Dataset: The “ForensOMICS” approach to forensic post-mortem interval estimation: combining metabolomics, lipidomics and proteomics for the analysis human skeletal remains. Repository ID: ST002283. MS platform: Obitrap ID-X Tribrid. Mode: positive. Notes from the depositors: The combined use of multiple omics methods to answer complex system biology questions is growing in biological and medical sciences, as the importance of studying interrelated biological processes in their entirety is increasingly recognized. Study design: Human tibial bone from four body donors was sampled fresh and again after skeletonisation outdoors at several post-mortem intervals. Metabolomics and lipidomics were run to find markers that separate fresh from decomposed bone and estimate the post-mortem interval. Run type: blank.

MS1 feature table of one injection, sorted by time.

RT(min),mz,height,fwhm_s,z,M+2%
3.50,805.573,2.6e5,2,2,-
3.50,395.357,2.4e5,2,-,-
3.50,704.543,2.3e5,1,-,-
3.50,660.517,2.3e5,2,-,-
3.50,777.577,2.3e5,2,-,-
3.50,909.623,2.2e5,1,-,-
3.50,965.717,2.1e5,1,-,-
3.50,762.051,2.1e5,2,-,-
3.50,837.091,2.0e5,2,-,-
3.50,906.699,2.0e5,6,-,-
3.50,783.563,2.0e5,3,2,-
3.50,484.412,1.9e5,1,-,-
3.50,730.568,1.9e5,3,-,-
3.50,608.098,1.8e5,1,-,-
3.50,629.973,1.7e5,3,-,-
3.51,1008.740,3.3e5,2,-,-
3.51,865.596,3.3e5,2,2,-
3.51,524.709,3.1e5,1,3,-
3.51,524.452,3.1e5,5,-,-
3.51,1169.853,3.0e5,2,1,-
3.51,1096.792,2.8e5,2,-,-
3.51,946.153,2.4e5,3,2,-
3.51,640.536,2.1e5,2,-,-
3.51,463.343,2.0e5,3,-,-
3.51,779.049,1.7e5,2,-,-
3.51,859.103,1.7e5,3,-,-
3.51,730.531,1.7e5,2,-,-
3.54,729.225,3.8e5,2,-,-
3.54,707.169,2.7e5,2,-,-
3.54,905.696,5.0e5,6,-,-
3.54,642.112,2.3e5,2,-,-
3.54,461.365,2.3e5,3,2,-
3.54,656.455,1.9e5,1,3,-
3.55,509.699,2.7e5,2,-,-
3.55,378.331,1.8e5,1,-,-
3.60,861.670,3.7e5,9,-,-
3.63,607.764,2.9e5,1,-,-
3.63,510.367,1.7e5,1,-,-
3.65,568.479,1.9e5,8,-,-
3.66,641.778,1.7e5,5,-,-
3.68,612.761,2.4e5,1,-,-
3.72,436.343,4.8e5,4,1,-
3.72,1212.876,4.0e5,2,-,-
3.72,1053.770,2.2e5,3,-,-
3.72,1097.797,2.1e5,3,-,-
3.72,686.541,2.0e5,3,-,-
3.72,955.570,1.8e5,3,-,-
3.72,718.026,1.8e5,3,-,-
3.73,934.640,5.1e5,4,1,31
3.73,391.285,2.4e5,4,-,-
3.73,642.515,2.4e5,3,1,-
3.75,519.712,2.6e5,1,-,-
3.75,538.145,2.4e5,4,-,-
3.80,514.377,1.9e5,11,-,-
3.81,596.510,2.1e5,4,-,-
3.82,464.374,2.3e5,7,-,-
3.83,371.316,4.4e5,5,1,-
3.83,1168.849,3.7e5,3,-,-
3.83,879.611,4.5e5,5,-,-
3.83,1052.766,3.3e5,3,-,-
3.83,443.337,2.2e5,4,-,-
3.83,1228.871,2.1e5,4,-,-
3.83,531.387,2.0e5,4,-,-
3.83,575.413,1.9e5,5,-,-
3.83,619.439,1.7e5,3,-,-
3.83,966.694,1.7e5,3,-,-
3.84,1124.823,4.6e5,3,1,-
3.84,1096.791,2.7e5,3,-,-
3.84,777.577,2.2e5,3,-,-
3.84,487.361,2.2e5,5,-,-
3.84,945.651,2.0e5,5,-,-
3.84,1185.848,1.9e5,4,-,-
3.84,378.322,1.7e5,7,-,-
3.84,554.463,4.7e5,2,-,-
3.84,878.641,4.6e5,3,1,-
3.84,865.596,3.2e5,3,-,-
3.84,1140.818,2.9e5,3,-,-
3.84,646.971,2.7e5,2,-,-
3.84,1053.769,2.6e5,2,-,-
3.84,511.440,2.5e5,4,-,-
3.84,1009.743,2.1e5,4,-,-
3.84,393.299,1.9e5,4,-,-
3.84,789.613,1.9e5,2,-,-
3.85,651.986,1.7e5,5,-,-
3.86,627.102,2.4e5,1,-,-
3.90,521.118,2.0e5,5,1,-
3.90,538.145,2.7e5,5,1,-
3.90,641.777,1.7e5,2,-,-
3.93,685.566,1.7e5,7,-,-
3.94,684.562,4.3e5,6,-,-
3.94,739.537,2.9e5,2,-,-
3.94,568.478,2.6e5,1,-,-
3.94,642.515,2.5e5,5,-,-
3.94,783.562,2.0e5,2,-,-
3.94,686.541,1.8e5,3,-,-
3.94,619.439,1.7e5,5,-,-
3.96,805.573,2.3e5,7,-,-
3.96,518.376,2.2e5,4,-,-
3.96,651.484,2.2e5,2,-,-
3.96,921.691,2.1e5,4,-,-
3.96,718.025,2.0e5,1,2,-
3.96,730.567,2.0e5,1,-,-
3.98,554.463,4.0e5,2,-,-
4.01,534.721,1.9e5,5,-,-
4.03,489.314,4.5e5,4,1,-
4.03,483.879,3.0e5,3,-,-
4.03,508.457,2.5e5,3,-,-
4.03,553.725,3.4e5,3,-,-
4.03,887.609,2.9e5,2,2,-
4.03,651.121,2.8e5,4,3,-
4.03,392.338,2.4e5,6,-,-
4.04,1124.823,5.3e5,1,-,-
4.04,901.625,4.9e5,2,2,-
4.04,528.407,4.4e5,1,-,-
4.04,761.547,4.3e5,1,-,-
4.04,1096.791,4.3e5,1,-,-
4.04,519.043,4.3e5,4,3,-
4.04,964.713,4.2e5,1,-,-
4.04,832.635,4.1e5,1,1,-
4.04,837.090,3.9e5,1,-,-
4.04,640.536,3.9e5,6,1,-
4.04,607.764,3.8e5,1,-,-
4.04,993.748,3.8e5,1,1,-
4.04,1037.774,3.8e5,1,1,-
4.04,946.153,3.6e5,1,-,-
4.04,921.690,3.3e5,2,-,-
4.04,861.669,3.2e5,1,-,-
4.04,1213.879,3.1e5,2,-,-
4.04,524.416,3.0e5,2,1,-
4.04,1140.818,3.0e5,1,-,-
4.04,511.440,2.7e5,3,-,-
4.04,673.529,2.7e5,1,-,-
4.04,480.427,2.7e5,1,-,-
4.04,739.537,2.7e5,1,2,-
4.04,695.511,2.6e5,5,2,-
4.04,804.566,2.5e5,1,-,-
4.04,827.588,2.3e5,2,-,-
4.04,673.999,2.2e5,4,-,-
4.04,1082.804,2.2e5,1,-,-
4.04,642.445,2.1e5,4,-,-
4.04,908.651,2.1e5,2,-,-
4.04,510.034,2.1e5,3,-,-
4.04,859.102,2.0e5,1,-,-
4.04,866.599,2.0e5,3,-,-
4.04,946.654,2.0e5,3,-,-
4.04,968.165,1.9e5,2,-,-
4.04,849.598,1.9e5,2,-,-
4.04,779.049,1.9e5,5,-,-
4.04,686.470,1.7e5,2,-,-
4.06,568.401,4.6e5,3,-,-
4.06,651.986,1.8e5,3,-,-
4.08,612.761,3.1e5,3,-,-
4.08,651.484,2.1e5,4,-,-
4.08,888.612,1.7e5,1,-,-
4.10,536.404,1.9e5,4,-,-
4.10,448.840,2.0e5,2,-,-
4.11,666.131,2.7e5,1,-,-
4.11,673.495,4.0e5,1,-,-
4.11,612.505,2.2e5,1,-,-
4.11,476.329,1.9e5,5,-,-
4.14,539.719,2.4e5,6,-,-
4.14,910.124,1.9e5,9,-,-
4.14,932.137,1.9e5,2,-,-
4.14,718.025,1.7e5,2,-,-
4.15,836.588,5.4e5,2,-,-
4.15,1168.849,5.3e5,1,-,-
4.15,1212.875,5.2e5,1,1,-
4.15,843.583,5.1e5,2,2,-
4.15,878.640,4.5e5,2,1,-
4.15,964.714,4.2e5,1,-,-
4.15,920.687,4.0e5,2,-,-
4.15,728.588,4.0e5,1,-,-
4.15,788.609,3.9e5,1,1,-
4.15,716.552,3.9e5,5,1,-
4.15,791.593,3.9e5,2,1,-
4.15,598.489,3.9e5,1,1,-
4.15,760.541,3.8e5,2,-,-
4.15,1052.765,3.8e5,2,-,-
4.15,596.510,3.7e5,2,1,-
4.15,1037.774,3.7e5,1,1,-
4.15,436.364,3.5e5,2,-,-
4.15,761.547,3.5e5,2,1,-
4.15,497.425,3.4e5,2,-,-
4.15,642.515,3.4e5,2,1,-
4.15,923.637,3.4e5,1,2,-
4.15,922.667,3.3e5,1,-,-
4.15,865.596,3.2e5,3,2,-
4.15,739.536,2.9e5,2,-,-
4.15,686.541,2.9e5,1,-,-
4.15,887.609,2.8e5,2,1,-
4.15,568.478,2.8e5,2,-,-
4.15,668.983,2.8e5,2,-,-
4.15,480.390,2.8e5,2,-,-
4.15,902.628,2.7e5,2,-,-
4.15,695.511,2.7e5,1,2,-
4.15,700.557,2.7e5,1,-,-
4.15,746.526,2.6e5,1,-,-
4.15,1097.795,2.6e5,1,-,-
4.15,837.090,2.5e5,1,-,-
4.15,646.971,2.5e5,1,-,-
